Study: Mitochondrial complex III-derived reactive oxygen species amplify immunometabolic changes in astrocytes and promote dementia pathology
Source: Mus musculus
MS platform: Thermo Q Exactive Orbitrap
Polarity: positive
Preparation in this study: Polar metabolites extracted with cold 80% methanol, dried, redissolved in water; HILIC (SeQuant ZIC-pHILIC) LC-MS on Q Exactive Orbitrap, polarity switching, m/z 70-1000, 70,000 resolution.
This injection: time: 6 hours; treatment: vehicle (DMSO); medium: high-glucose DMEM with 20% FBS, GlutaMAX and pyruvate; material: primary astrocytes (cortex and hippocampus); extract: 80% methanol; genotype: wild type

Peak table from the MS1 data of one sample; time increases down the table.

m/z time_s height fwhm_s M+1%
180.113 36 3.5e5 5 -
222.134 36 3.4e5 5 -
166.108 36 3.4e5 5 -
223.118 36 3.4e5 5 -
139.086 36 3.2e5 5 -
229.119 36 3.1e5 5 -
195.087 36 3.1e5 5 -
172.108 36 3.0e5 5 -
178.097 36 3.0e5 5 -
179.129 36 2.9e5 5 -
168.076 36 2.9e5 5 -
196.119 36 2.8e5 5 -
206.140 36 2.7e5 5 -
246.134 36 2.7e5 5 -
196.108 36 2.7e5 5 -
157.097 36 2.7e5 5 -
243.135 36 2.7e5 5 -
134.071 36 2.6e5 5 -
191.129 36 2.6e5 5 -
158.092 36 2.6e5 5 -
162.102 36 2.6e5 5 -
221.103 36 2.6e5 5 -
236.114 36 2.6e5 5 -
125.107 36 2.5e5 5 -
143.081 36 2.5e5 5 -
187.097 36 2.5e5 5 -
141.102 36 2.5e5 5 -
142.061 36 2.4e5 5 -
250.129 36 2.4e5 5 -
219.123 36 2.3e5 7 -
155.081 36 2.3e5 5 -
113.107 36 2.3e5 5 -
183.087 36 2.3e5 5 -
198.123 36 2.2e5 5 -
99.091 36 2.2e5 5 -
150.066 36 2.2e5 5 -
141.066 36 2.1e5 5 -
214.108 36 2.1e5 5 -
177.077 36 2.1e5 5 -
225.134 36 2.1e5 5 -
248.114 36 2.0e5 7 -
182.103 36 2.0e5 4 -
244.119 36 2.0e5 5 -
117.066 36 2.0e5 5 -
123.091 36 2.0e5 5 -
241.119 36 2.0e5 7 -
135.066 36 2.0e5 5 -
228.124 36 2.0e5 7 -
124.050 36 2.0e5 5 -
102.066 36 2.0e5 7 -
262.129 36 1.9e5 5 -
192.088 36 1.9e5 5 -
170.128 36 1.9e5 5 -
215.103 36 1.9e5 5 -
169.097 36 1.9e5 5 -
144.076 36 1.8e5 5 -
210.134 36 1.8e5 8 -
230.103 36 1.7e5 5 -
143.118 36 1.7e5 5 -
100.087 36 1.7e5 5 -
121.076 36 1.6e5 5 -
152.093 36 1.6e5 5 -
185.103 36 1.6e5 5 -
204.087 36 1.6e5 5 -
217.108 36 1.6e5 5 -
264.145 36 1.5e5 8 -
221.139 36 1.5e5 4 -
113.082 36 1.5e5 5 -
153.102 36 1.5e5 5 -
207.087 36 1.5e5 5 -
174.077 36 1.5e5 5 -
208.108 36 1.5e5 5 -
194.092 36 1.5e5 5 -
173.082 36 1.4e5 5 -
108.055 36 1.4e5 5 -
180.077 36 1.4e5 5 -
84.055 36 1.4e5 5 -
100.050 36 1.3e5 21 -
212.103 36 1.2e5 4 -
109.076 36 1.2e5 12 -
213.098 36 1.2e5 5 -
87.055 36 1.2e5 35 -
150.077 36 1.2e5 5 -
249.134 36 1.1e5 7 -
239.113 36 1.1e5 7 -
184.144 36 1.1e5 7 -
176.082 36 1.1e5 8 -
190.097 36 1.1e5 5 -
159.112 36 1.1e5 5 -
171.087 36 1.0e5 8 -
200.103 36 1.0e5 7 -
169.072 36 1.0e5 5 -
198.087 36 1.0e5 7 -
127.050 36 9.7e4 18 -
89.071 36 9.7e4 35 -
186.087 36 9.5e4 8 -
141.113 36 9.3e4 5 -
239.149 36 8.3e4 7 -
271.166 36 7.5e4 5 -
272.150 36 7.2e4 8 -
